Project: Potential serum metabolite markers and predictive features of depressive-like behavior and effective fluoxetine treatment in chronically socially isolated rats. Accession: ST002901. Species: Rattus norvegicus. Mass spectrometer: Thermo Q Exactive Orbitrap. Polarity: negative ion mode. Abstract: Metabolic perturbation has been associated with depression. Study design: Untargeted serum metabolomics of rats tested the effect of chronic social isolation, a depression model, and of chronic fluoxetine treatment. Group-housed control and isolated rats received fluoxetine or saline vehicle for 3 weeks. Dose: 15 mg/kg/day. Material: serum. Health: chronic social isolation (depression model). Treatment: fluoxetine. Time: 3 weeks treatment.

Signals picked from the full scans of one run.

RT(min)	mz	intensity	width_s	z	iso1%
16.88	272.9681	1.2e4	16	-	-
16.88	308.0186	1.1e4	13	-	-
16.88	208.9350	1.1e4	56	-	-
16.88	201.0339	1.1e4	13	-	-
16.88	166.0446	1.1e4	26	-	-
16.88	236.1057	1.1e4	26	-	-
16.88	164.0363	1.1e4	36	-	-
16.88	215.0103	9.6e3	36	-	-
16.88	89.0556	6.8e3	23	-	-
16.93	61.9882	3.7e5	26	-	-
16.93	280.9996	8.6e4	16	-	-
16.93	172.9586	7.6e4	23	-	-
16.93	230.0760	5.0e4	20	-	-
16.93	459.1157	4.5e4	16	-	-
16.93	218.9638	3.0e4	36	-	-
16.93	217.1197	2.9e4	20	-	-
16.93	247.1300	2.8e4	23	-	-
16.93	148.9922	2.5e4	79	-	-
16.93	282.9967	2.5e4	13	-	-
16.93	203.0576	2.4e4	16	-	-
16.93	308.1542	2.3e4	13	-	-
16.93	114.9912	2.1e4	211	-	-
16.93	270.9707	1.9e4	13	-	-
16.93	127.0413	1.7e4	116	-	-
16.93	527.1032	1.6e4	13	-	-
16.93	234.9946	1.5e4	13	-	-
16.93	121.0420	1.3e4	392	-	-
16.93	175.0257	1.2e4	33	-	-
16.93	112.0417	1.2e4	56	-	-
16.93	245.0528	1.2e4	30	-	-
16.93	166.0518	1.0e4	119	-	-
16.93	289.0491	9.9e3	20	-	-
16.93	173.9583	8.2e3	16	-	-
16.93	164.0477	6.7e3	23	-	-
16.99	257.1118	2.8e4	26	-	-
16.99	104.9550	2.4e4	59	-	-
16.99	158.0468	1.8e4	46	-	-
16.99	335.0544	1.5e4	20	-	-
16.99	136.0527	1.0e4	73	-	-
16.99	152.0363	8.9e3	59	-	-
16.99	125.0369	7.3e3	23	-	-
17.04	75.0090	3.5e5	16	-	-
17.04	290.1719	2.4e4	13	-	-
17.04	94.0396	9.9e3	33	-	-
17.04	99.9266	7.9e3	30	-	-
17.10	92.9285	3.6e4	194	-	-
17.10	262.9894	1.6e4	17	-	-
17.10	166.0155	1.0e4	59	-	-
17.10	101.9819	9.8e3	30	-	-
17.15	132.8690	2.5e5	13	-	-
17.15	239.1152	1.7e5	13	1	11
17.15	269.0876	1.0e5	76	-	-
17.15	73.9707	8.7e4	53	-	-
17.15	213.9111	2.2e4	106	-	-
17.15	187.0087	1.8e4	53	-	-
17.15	324.0925	1.1e4	13	-	-
17.21	202.1204	1.0e5	13	-	-
17.21	89.0484	4.6e4	30	-	-
17.21	185.0130	3.4e4	40	-	-
17.21	171.9873	1.8e4	63	-	-
17.21	221.0306	7.4e3	40	-	-
17.27	157.0127	2.8e5	201	1	6
17.27	277.0126	2.5e5	13	-	-
17.27	233.1508	2.5e5	17	1	10
17.27	221.0127	1.1e5	66	-	-
17.27	187.0426	9.1e4	46	1	7
17.27	266.9838	5.0e4	13	-	-
17.27	251.0772	4.3e4	72	-	-
17.27	173.1303	3.2e4	13	-	-
17.27	243.0961	2.7e4	13	-	-
17.27	186.0463	2.4e4	30	-	-
17.27	154.9973	2.0e4	20	-	-
17.27	321.0389	1.8e4	13	-	-
17.27	345.0001	1.7e4	13	-	-
17.27	308.9961	1.2e4	17	-	-
17.27	169.0879	7.9e3	20	-	-
17.27	580.7798	7.8e3	26	-	-
17.27	112.0054	6.9e3	43	-	-
17.27	155.0724	6.7e3	17	-	-
17.32	61.9883	2.7e5	17	-	-
17.32	332.1461	2.6e4	13	-	-
17.32	77.0154	1.3e4	26	-	-
17.32	242.1149	1.2e4	13	-	-
17.32	204.0486	1.0e4	56	-	-
17.32	165.0313	1.0e4	63	-	-
17.32	119.0555	9.5e3	152	-	-
17.32	170.9452	9.1e3	66	-	-
17.32	114.9354	7.2e3	73	-	-
17.38	75.0090	3.4e5	13	-	-
17.38	201.0387	2.2e5	93	1	8
17.38	199.0230	1.6e4	36	-	-
17.38	220.0079	1.3e4	66	-	-
17.38	214.0337	7.0e3	33	-	-
17.43	174.0027	3.1e5	270	-	-
17.43	86.0002	1.2e5	13	-	-
17.43	238.9498	1.7e4	43	-	-
17.48	211.0842	3.3e4	16	-	-
17.48	306.9187	9.2e3	26	-	-
17.48	63.9925	8.1e3	79	-	-
17.54	224.9997	3.6e4	181	-	-
17.54	72.9932	3.4e4	250	-	-
17.54	129.0206	3.0e4	40	-	-
17.54	77.0155	1.1e4	27	-	-
17.54	293.0487	9.7e3	43	-	-
17.54	141.0569	9.1e3	99	-	-
17.59	75.0089	3.5e5	40	-	-
17.59	89.0338	4.9e4	36	-	-
17.59	242.0520	2.9e4	50	-	-
17.65	116.9084	2.3e5	53	-	-
17.65	86.0002	1.4e5	129	-	-
17.65	197.9638	2.2e4	452	-	-
17.65	112.9829	1.4e4	17	-	-
17.65	303.2330	9.3e3	27	-	-
17.65	185.0828	7.2e3	37	-	-
17.65	180.9245	6.9e3	40	-	-
17.71	161.0941	1.5e5	17	-	-
17.71	126.9063	8.0e3	33	-	-
17.76	116.0446	7.0e3	27	-	-
17.82	89.0480	6.4e4	23	-	-
17.82	171.9479	1.7e4	267	-	-
17.82	100.9345	9.8e3	33	-	-
17.87	119.0264	7.4e3	89	-	-
17.93	293.1353	3.6e4	20	-	-
17.93	252.1024	2.3e4	13	-	-
17.93	117.9300	2.0e4	36	-	-
17.93	217.0302	1.3e4	23	-	-
17.93	169.0878	9.0e3	33	-	-
17.93	241.9163	8.2e3	33	-	-
17.93	166.8341	7.2e3	27	-	-
17.93	346.9680	7.0e3	33	-	-
17.98	101.0254	3.0e5	20	-	-
17.98	89.0019	6.6e4	20	-	-
17.98	129.0206	2.5e4	40	-	-
17.98	306.9991	1.1e4	40	-	-
17.98	338.1973	9.6e3	53	-	-
17.98	210.0706	6.7e3	43	-	-
18.04	103.0411	6.1e5	20	-	-
18.04	89.0471	8.0e4	30	-	-
18.04	215.0333	3.9e4	50	-	-
18.04	243.9679	3.3e4	89	-	-
18.04	340.9600	9.9e3	23	-	-
18.04	342.9572	9.7e3	53	-	-
18.04	270.0912	7.8e3	20	-	-
18.04	110.0009	7.8e3	16	-	-
18.04	139.0160	7.0e3	26	-	-
18.09	152.0363	6.9e3	13	-	-
18.15	116.9084	2.3e5	56	-	-
18.15	375.1385	8.3e4	13	-	-
18.15	187.1095	7.1e4	13	-	-
18.15	230.1259	5.9e4	13	-	-
18.15	211.9140	3.7e4	191	-	-
18.15	419.1648	2.5e4	20	-	-
18.15	100.0049	1.9e4	844	-	-
18.15	77.0156	1.5e4	30	-	-
18.15	365.1094	1.4e4	23	-	-
18.15	94.0395	8.7e3	37	-	-
18.15	272.0888	8.2e3	53	-	-
18.15	176.8441	8.0e3	79	-	-
18.15	123.0213	7.8e3	40	-	-
18.15	94.0053	6.6e3	17	-	-
18.20	75.0089	3.6e5	43	-	-
18.20	89.0332	5.1e4	30	-	-
18.20	89.0144	4.8e4	20	-	-
18.20	112.9829	1.4e4	20	-	-
18.20	101.9820	1.3e4	40	-	-
18.20	147.9430	8.3e3	116	-	-
18.20	78.9594	6.8e3	175	-	-
18.20	161.0273	6.7e3	89	-	-
18.26	162.8401	2.1e5	13	-	-
18.26	158.8476	1.7e4	30	-	-
18.37	91.0293	2.8e5	73	-	-
18.37	138.8613	2.4e4	106	-	-
18.37	360.9739	7.0e3	89	-	-
18.42	246.1459	2.0e4	13	-	-
18.42	236.1057	9.1e3	23	-	-
18.42	245.8745	7.4e3	63	-	-
18.48	89.0080	1.5e4	30	-	-
18.48	108.0468	9.1e3	99	-	-
18.53	89.0475	6.8e4	43	-	-
18.53	202.1202	1.6e4	13	-	-
18.53	224.0781	1.0e4	175	-	-
18.59	89.0036	6.3e4	20	-	-
18.59	89.0341	6.0e4	59	-	-
18.59	185.0826	9.7e3	49	-	-
18.59	80.9172	9.6e3	89	-	-
18.59	121.0056	9.2e3	93	-	-
18.59	394.8900	7.2e3	43	-	-
18.64	61.9882	5.0e5	165	-	-
18.64	161.8767	1.4e4	43	-	-
18.64	233.1548	1.2e4	79	-	-
18.64	177.0129	9.0e3	168	-	-
18.64	126.9392	8.8e3	16	-	-
18.64	158.0468	6.6e3	66	-	-
18.70	151.0411	2.1e4	520	-	-
18.70	112.0417	1.1e4	86	-	-
18.70	229.9374	8.8e3	56	-	-
18.70	204.0485	7.2e3	46	-	-
18.75	75.0089	3.4e5	30	-	-
18.75	89.0479	4.0e4	16	-	-
18.75	292.9865	1.6e4	168	-	-
18.75	197.0228	1.2e4	99	-	-
18.75	159.0308	9.0e3	50	-	-
18.75	405.0001	8.5e3	72	-	-
18.75	199.0271	7.7e3	49	-	-
18.75	178.8160	6.9e3	36	-	-
18.81	101.0254	2.9e5	53	-	-
18.81	89.0132	2.2e4	36	-	-
18.81	122.8996	1.4e4	26	-	-
18.81	368.9499	1.2e4	122	-	-
18.81	123.0100	7.7e3	40	-	-
18.81	191.0206	6.9e3	26	-	-
18.81	214.8805	6.7e3	26	-	-
18.81	118.9676	6.6e3	33	-	-
18.86	129.0570	3.6e5	26	-	-
18.86	160.8430	3.1e5	50	-	-
18.86	118.9054	2.7e5	122	-	-
18.86	116.9084	2.7e5	43	-	-
18.86	77.0155	1.5e4	20	-	-
18.86	190.9503	9.2e3	115	-	-
18.86	127.0043	9.0e3	49	-	-
18.92	75.0090	3.5e5	20	-	-
18.92	120.9025	7.8e4	119	-	-
18.92	234.9549	1.9e4	105	-	-
18.92	337.0128	1.4e4	135	-	-
18.92	86.0253	1.2e4	149	-	-
18.92	136.0527	8.0e3	53	-	-
18.97	169.0879	1.2e4	128	-	-
19.03	269.0253	1.6e4	152	-	-
19.03	302.9419	1.1e4	122	-	-
19.03	77.0155	1.1e4	13	-	-
19.03	315.2035	1.1e4	20	-	-
19.03	85.0299	7.3e3	89	-	-
19.08	112.0055	9.5e3	26	-	-
19.14	146.9842	5.3e4	323	-	-
19.14	232.9756	2.4e4	92	-	-
19.14	240.9469	1.3e4	63	-	-
19.14	172.0988	8.6e3	148	-	-
19.19	89.0343	5.3e4	26	-	-
19.19	94.9257	2.1e4	263	-	-
19.19	89.0083	1.7e4	95	-	-
19.19	273.1566	1.2e4	13	-	-
19.19	186.9236	1.1e4	459	-	-
19.19	326.9033	1.0e4	155	-	-
19.19	346.9680	9.8e3	99	-	-
19.19	303.2327	7.8e3	92	-	-
19.25	89.0475	8.9e4	82	-	-
19.25	135.0465	7.1e3	36	-	-
19.30	192.9893	8.1e3	16	-	-
19.36	91.0293	2.7e5	79	-	-
19.36	101.0254	2.6e5	95	-	-
19.36	248.9605	3.0e4	224	-	-
19.36	148.9810	2.1e4	162	-	-
19.36	77.0154	1.2e4	33	-	-
19.36	384.9353	1.2e4	116	-	-
19.36	119.0264	1.0e4	85	-	-
19.36	122.0342	9.5e3	531	-	-
19.36	140.0113	9.2e3	43	-	-
19.36	199.0231	8.4e3	49	-	-
19.36	214.8804	7.1e3	52	-	-
19.41	117.0571	1.2e5	29	-	-
19.41	129.0206	2.8e4	62	-	-
19.41	73.0296	2.4e4	230	-	-
19.41	316.9476	1.8e4	142	-	-
19.41	238.9318	1.2e4	43	-	-
19.41	129.9375	1.2e4	112	-	-
19.41	147.9402	9.6e3	72	-	-
19.41	165.9068	6.8e3	26	-	-
19.47	155.8752	1.7e5	175	-	-
19.47	159.8704	2.7e4	184	-	-
19.47	115.0221	2.1e4	300	-	-
19.47	152.0364	7.1e3	16	-	-
19.47	160.0227	6.7e3	39	-	-
19.52	120.9025	8.1e4	184	-	-
19.52	138.0320	2.6e4	198	-	-
19.52	188.0572	1.3e4	151	-	-
19.52	128.0543	1.1e4	53	-	-
19.52	164.0363	7.2e3	56	-	-
19.58	116.9085	2.5e5	36	-	-
19.58	121.9453	2.3e4	369	-	-
19.58	324.9238	1.7e4	122	-	-
19.58	138.0291	7.1e3	99	-	-
19.58	75.9666	6.9e3	98	-	-
19.63	84.9436	1.9e4	145	-	-
19.63	300.9626	1.3e4	36	-	-
19.63	218.8915	8.3e3	23	-	-
19.68	129.0570	3.8e5	39	-	-
19.68	118.9054	2.5e5	39	-	-
19.68	71.0139	9.2e4	88	-	-
19.68	162.8949	3.9e4	161	-	-
19.68	233.1548	1.0e4	92	-	-
19.68	175.0062	9.8e3	155	-	-
19.68	127.0045	8.1e3	39	-	-
19.68	115.0049	7.0e3	39	-	-
19.74	75.0090	3.6e5	82	-	-
19.74	121.0308	9.7e4	969	-	-
19.74	90.0196	4.6e4	700	-	-
19.74	160.9553	1.2e4	191	-	-
19.74	191.1086	8.7e3	36	-	-
19.79	91.0293	2.8e5	85	-	-
19.79	89.0483	6.1e4	26	-	-
19.79	121.0723	1.2e4	201	-	-
19.79	112.0054	9.7e3	20	-	-
19.79	158.0468	7.1e3	62	-	-
19.85	89.0340	5.0e4	26	-	-
19.90	89.0035	4.1e4	46	-	-
19.90	330.9958	2.6e4	79	-	-
19.90	224.0782	8.0e3	36	-	-
19.90	466.9706	7.3e3	39	-	-
19.90	78.9595	6.8e3	13	-	-
19.96	77.0156	1.5e4	33	-	-
19.96	88.0413	8.2e3	26	-	-
19.96	118.0061	7.9e3	33	-	-
19.96	165.0314	7.3e3	29	-	-
20.01	191.9471	2.2e4	52	-	-
20.01	392.9662	1.5e4	39	-	-
20.01	174.8658	1.1e4	72	-	-
20.01	268.9520	7.7e3	161	-	-
20.01	130.9590	6.9e3	29	-	-
20.07	146.9624	4.2e5	33	1	2
20.07	242.9435	5.8e4	46	-	-
20.07	135.0771	1.9e4	171	-	-
20.07	136.0415	1.8e4	95	-	-
20.07	235.9726	1.4e4	43	-	-
20.07	193.8777	1.3e4	59	-	-
20.07	150.9551	1.2e4	33	-	-
20.07	130.8763	9.9e3	56	-	-
20.07	173.1190	8.2e3	98	-	-
20.07	178.8440	7.9e3	66	-	-
20.07	221.9929	7.7e3	49	-	-
20.12	218.9827	2.7e5	43	-	-
20.12	118.9675	1.0e5	33	-	-
20.12	178.9498	1.0e5	36	-	-
20.12	304.9138	8.3e4	26	1	7
20.12	188.9725	8.0e4	36	-	-
20.12	164.9281	4.5e4	43	-	-
20.12	320.8862	4.2e4	49	-	-
20.12	348.9401	3.3e4	29	-	-
20.12	174.9648	3.1e4	33	-	-
20.12	174.9492	3.0e4	36	-	-
20.12	174.9506	2.8e4	26	-	-
20.12	318.9067	1.9e4	43	-	-
20.12	130.9668	1.9e4	33	-	-
20.12	174.9632	1.6e4	39	-	-
20.12	372.9011	1.6e4	36	-	-
20.12	416.9273	1.2e4	39	-	-
20.12	174.9674	1.2e4	29	-	-
20.12	161.0273	8.9e3	75	-	-
20.12	130.9848	8.5e3	72	-	-
20.12	388.8739	7.2e3	62	-	-
20.18	263.0084	4.3e4	59	-	-
20.18	286.9695	3.7e4	72	-	-
20.18	77.0156	1.7e4	33	-	-
20.18	460.9532	1.1e4	43	-	-
20.18	448.8642	1.0e4	33	-	-
20.18	182.9467	9.5e3	36	-	-
20.18	124.8868	6.6e3	43	-	-
20.23	89.0157	5.1e4	62	-	-
20.23	140.9873	4.2e4	211	-	-
20.23	166.9252	1.6e4	36	-	-
20.23	89.0422	1.3e4	43	-	-
20.23	354.9570	1.2e4	95	-	-
20.23	232.9982	7.8e3	33	-	-
20.23	484.9149	6.6e3	39	-	-
20.28	128.0462	2.4e4	482	-	-
20.28	219.9860	1.8e4	52	-	-
20.28	310.9308	1.4e4	49	-	-
20.28	216.9670	1.0e4	33	-	-
20.28	80.9172	9.4e3	111	-	-
20.28	172.9775	8.4e3	36	-	-
20.34	384.9352	1.3e4	105	-	-
20.34	136.0527	9.3e3	36	-	-
20.34	118.0173	9.1e3	30	-	-
20.34	127.8714	7.8e3	62	-	-
20.34	180.9245	7.3e3	69	-	-
20.39	61.9883	4.2e5	23	-	-
20.39	89.0475	6.5e4	26	-	-
20.50	75.0090	3.3e5	13	-	-
20.50	89.0460	3.9e4	20	-	-
20.50	398.9831	1.4e4	66	-	-
20.50	100.9545	8.9e3	26	-	-
20.56	208.9540	1.5e4	56	-	-
20.56	162.0206	1.1e4	109	-	-
20.56	172.0989	6.7e3	16	-	-
20.61	242.0517	6.8e3	30	-	-
20.67	160.8430	3.9e5	98	-	-
20.67	75.0090	3.1e5	13	-	-
20.67	129.0572	3.1e5	36	-	-
20.67	185.8665	7.4e3	36	-	-
20.72	116.9084	2.3e5	66	-	-
20.72	101.0254	1.8e5	76	-	-
20.72	452.9225	7.2e3	29	-	-
20.78	118.9054	2.3e5	59	-	-
20.78	89.0030	7.0e4	23	-	-
20.83	129.0570	3.6e5	16	-	-
20.83	75.0089	3.3e5	13	-	-
20.83	170.8341	8.7e3	36	-	-
20.83	188.9212	7.5e3	85	-	-
20.83	187.1348	7.3e3	26	-	-
20.83	121.0056	7.1e3	33	-	-
20.89	61.9883	4.7e5	53	-	-
